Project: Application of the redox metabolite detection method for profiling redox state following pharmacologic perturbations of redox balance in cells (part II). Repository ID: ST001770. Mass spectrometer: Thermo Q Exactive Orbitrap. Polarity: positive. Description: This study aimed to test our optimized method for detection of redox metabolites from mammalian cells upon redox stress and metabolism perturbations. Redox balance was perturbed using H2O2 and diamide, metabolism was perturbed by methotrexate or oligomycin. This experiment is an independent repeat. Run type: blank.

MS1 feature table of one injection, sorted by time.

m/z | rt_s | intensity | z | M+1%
201.160 | 1139 | 2.7e4 | - | -
193.122 | 1139 | 2.4e4 | - | -
182.190 | 1142 | 4.1e4 | - | -
146.165 | 1142 | 4.1e4 | - | -
109.101 | 1142 | 3.7e4 | - | -
100.979 | 1142 | 3.4e4 | - | -
178.131 | 1142 | 3.3e4 | - | -
206.089 | 1142 | 3.3e4 | - | -
131.162 | 1142 | 3.0e4 | - | -
100.039 | 1142 | 3.0e4 | - | -
159.065 | 1142 | 3.0e4 | - | -
278.268 | 1142 | 2.9e4 | - | -
178.035 | 1142 | 2.8e4 | - | -
96.957 | 1142 | 2.7e4 | - | -
206.067 | 1142 | 2.7e4 | - | -
366.869 | 1144 | 4.1e4 | - | -
464.143 | 1144 | 2.8e4 | - | -
211.096 | 1144 | 2.5e4 | - | -
328.910 | 1144 | 2.4e4 | - | -
102.091 | 1146 | 4.2e4 | - | -
292.908 | 1146 | 4.1e4 | - | -
450.864 | 1146 | 3.6e4 | - | -
371.101 | 1146 | 2.9e4 | - | -
388.876 | 1146 | 2.6e4 | - | -
484.843 | 1148 | 4.3e4 | - | -
261.121 | 1148 | 4.1e4 | - | -
446.845 | 1148 | 4.0e4 | - | -
346.883 | 1148 | 3.6e4 | - | -
235.154 | 1148 | 3.5e4 | - | -
357.283 | 1148 | 3.3e4 | - | -
402.882 | 1148 | 3.2e4 | - | -
204.922 | 1148 | 3.2e4 | - | -
406.887 | 1148 | 2.9e4 | - | -
188.129 | 1148 | 2.6e4 | - | -
412.866 | 1148 | 2.5e4 | - | -
340.902 | 1150 | 3.6e4 | - | -
193.134 | 1150 | 3.5e4 | - | -
304.926 | 1150 | 3.4e4 | - | -
358.880 | 1150 | 3.3e4 | - | -
100.979 | 1150 | 2.9e4 | - | -
308.892 | 1150 | 2.8e4 | - | -
320.904 | 1150 | 2.6e4 | - | -
550.217 | 1150 | 2.6e4 | - | -
236.073 | 1153 | 4.2e4 | - | -
444.849 | 1153 | 4.2e4 | - | -
296.918 | 1153 | 3.5e4 | - | -
176.989 | 1153 | 3.2e4 | - | -
224.164 | 1153 | 3.0e4 | - | -
193.095 | 1153 | 2.9e4 | - | -
370.898 | 1153 | 2.8e4 | - | -
424.864 | 1153 | 2.6e4 | - | -
217.106 | 1153 | 2.6e4 | - | -
252.003 | 1153 | 2.6e4 | - | -
128.071 | 1153 | 2.5e4 | - | -
208.939 | 1155 | 4.0e4 | - | -
216.066 | 1155 | 4.0e4 | - | -
264.933 | 1155 | 3.6e4 | - | -
366.881 | 1155 | 3.1e4 | - | -
372.874 | 1155 | 2.8e4 | - | -
464.143 | 1155 | 2.7e4 | - | -
74.060 | 1155 | 2.7e4 | - | -
179.064 | 1155 | 2.6e4 | - | -
102.055 | 1155 | 1.9e4 | - | -
171.100 | 1157 | 3.8e4 | - | -
120.972 | 1157 | 3.5e4 | - | -
398.874 | 1157 | 3.3e4 | - | -
183.138 | 1157 | 3.1e4 | - | -
294.227 | 1157 | 3.0e4 | - | -
278.269 | 1157 | 2.9e4 | - | -
250.933 | 1157 | 2.7e4 | - | -
139.018 | 1159 | 4.2e4 | - | -
202.946 | 1159 | 3.6e4 | - | -
157.086 | 1159 | 3.3e4 | - | -
178.035 | 1159 | 2.7e4 | - | -
126.103 | 1159 | 2.5e4 | - | -
184.961 | 1161 | 4.4e4 | - | -
178.123 | 1161 | 3.5e4 | - | -
184.181 | 1161 | 3.4e4 | - | -
290.269 | 1161 | 3.3e4 | - | -
88.112 | 1161 | 3.2e4 | - | -
612.181 | 1161 | 3.1e4 | - | -
86.060 | 1161 | 2.9e4 | - | -
279.180 | 1161 | 2.9e4 | - | -
405.299 | 1161 | 2.5e4 | - | -
215.164 | 1161 | 2.1e4 | - | -
256.175 | 1161 | 2.0e4 | - | -
213.185 | 1164 | 4.0e4 | - | -
400.881 | 1164 | 4.0e4 | - | -
100.076 | 1164 | 3.4e4 | - | -
162.099 | 1164 | 3.2e4 | - | -
448.363 | 1164 | 2.9e4 | - | -
357.282 | 1164 | 2.9e4 | - | -
222.946 | 1164 | 2.7e4 | - | -
221.074 | 1164 | 2.6e4 | - | -
138.091 | 1164 | 2.4e4 | - | -
251.070 | 1166 | 3.7e4 | - | -
115.075 | 1166 | 3.1e4 | - | -
156.102 | 1166 | 2.5e4 | - | -
255.232 | 1166 | 2.3e4 | - | -
200.173 | 1166 | 2.0e4 | - | -
360.889 | 1168 | 3.6e4 | - | -
223.096 | 1168 | 3.3e4 | - | -
212.105 | 1168 | 3.3e4 | - | -
326.146 | 1168 | 3.2e4 | - | -
206.089 | 1168 | 2.8e4 | - | -
202.927 | 1168 | 2.8e4 | - | -
251.046 | 1168 | 2.8e4 | - | -
227.164 | 1168 | 2.6e4 | - | -
270.279 | 1168 | 2.3e4 | - | -
187.097 | 1168 | 2.3e4 | - | -
274.918 | 1170 | 4.1e4 | - | -
224.164 | 1170 | 3.3e4 | - | -
142.086 | 1170 | 3.2e4 | - | -
137.096 | 1170 | 3.1e4 | - | -
130.086 | 1170 | 3.0e4 | - | -
149.096 | 1170 | 2.8e4 | - | -
203.007 | 1170 | 2.5e4 | - | -
186.185 | 1170 | 2.5e4 | - | -
151.075 | 1170 | 2.4e4 | - | -
206.067 | 1170 | 2.4e4 | - | -
223.169 | 1170 | 2.4e4 | - | -
304.175 | 1172 | 3.6e4 | - | -
127.112 | 1172 | 3.4e4 | - | -
257.967 | 1172 | 3.4e4 | - | -
91.054 | 1172 | 2.9e4 | - | -
294.227 | 1172 | 2.8e4 | - | -
279.180 | 1172 | 2.7e4 | - | -
195.138 | 1172 | 2.6e4 | - | -
124.041 | 1172 | 2.6e4 | - | -
190.050 | 1172 | 2.4e4 | - | -
162.099 | 1172 | 2.1e4 | - | -
212.106 | 1175 | 3.8e4 | - | -
111.117 | 1175 | 3.6e4 | - | -
261.121 | 1175 | 3.5e4 | - | -
232.169 | 1175 | 3.2e4 | - | -
342.169 | 1175 | 3.1e4 | - | -
344.034 | 1175 | 3.0e4 | - | -
179.064 | 1175 | 2.8e4 | - | -
448.363 | 1175 | 2.8e4 | - | -
100.076 | 1175 | 2.8e4 | - | -
128.071 | 1175 | 2.7e4 | - | -
179.128 | 1175 | 2.4e4 | - | -
220.182 | 1175 | 2.4e4 | - | -
421.321 | 1177 | 3.9e4 | - | -
157.086 | 1177 | 3.6e4 | - | -
178.131 | 1177 | 3.0e4 | - | -
144.138 | 1177 | 2.8e4 | - | -
131.162 | 1177 | 2.7e4 | - | -
252.003 | 1177 | 2.5e4 | - | -
178.123 | 1179 | 3.4e4 | - | -
126.103 | 1179 | 2.8e4 | - | -
399.250 | 1179 | 2.3e4 | - | -
327.077 | 1181 | 4.0e4 | - | -
137.096 | 1181 | 3.8e4 | - | -
235.154 | 1181 | 3.4e4 | - | -
74.060 | 1181 | 3.1e4 | - | -
123.080 | 1181 | 2.9e4 | - | -
299.949 | 1181 | 2.9e4 | - | -
197.117 | 1181 | 2.2e4 | - | -
280.175 | 1181 | 2.2e4 | - | -
234.134 | 1181 | 2.1e4 | - | -
366.895 | 1181 | 2.0e4 | - | -
155.118 | 1183 | 4.3e4 | - | -
258.941 | 1183 | 3.6e4 | - | -
96.957 | 1183 | 3.0e4 | - | -
278.269 | 1183 | 2.9e4 | - | -
251.046 | 1183 | 2.7e4 | - | -
121.101 | 1183 | 2.5e4 | - | -
256.983 | 1183 | 2.4e4 | - | -
218.139 | 1183 | 2.4e4 | - | -
686.200 | 1185 | 3.6e4 | - | -
198.113 | 1185 | 2.9e4 | - | -
832.238 | 1185 | 2.7e4 | - | -
141.051 | 1185 | 2.7e4 | - | -
212.164 | 1185 | 2.5e4 | - | -
374.903 | 1185 | 2.4e4 | - | -
175.112 | 1185 | 2.4e4 | - | -
174.013 | 1185 | 2.4e4 | - | -
159.065 | 1185 | 2.2e4 | - | -
132.102 | 1188 | 3.5e4 | - | -
181.979 | 1188 | 3.3e4 | - | -
115.095 | 1188 | 2.5e4 | - | -
138.091 | 1188 | 2.4e4 | - | -
100.039 | 1188 | 2.4e4 | - | -
198.128 | 1188 | 2.3e4 | - | -
102.128 | 1190 | 2.9e4 | - | -
100.979 | 1190 | 2.9e4 | - | -
177.113 | 1190 | 2.6e4 | - | -
247.983 | 1190 | 2.6e4 | - | -
342.170 | 1190 | 2.5e4 | - | -
346.031 | 1192 | 3.3e4 | - | -
277.179 | 1192 | 2.7e4 | - | -
126.091 | 1192 | 2.6e4 | - | -
267.171 | 1192 | 2.1e4 | - | -
153.051 | 1194 | 3.8e4 | - | -
167.154 | 1194 | 3.5e4 | - | -
182.190 | 1194 | 3.4e4 | - | -
187.096 | 1194 | 2.4e4 | - | -
180.102 | 1194 | 2.4e4 | - | -
212.086 | 1196 | 4.3e4 | - | -
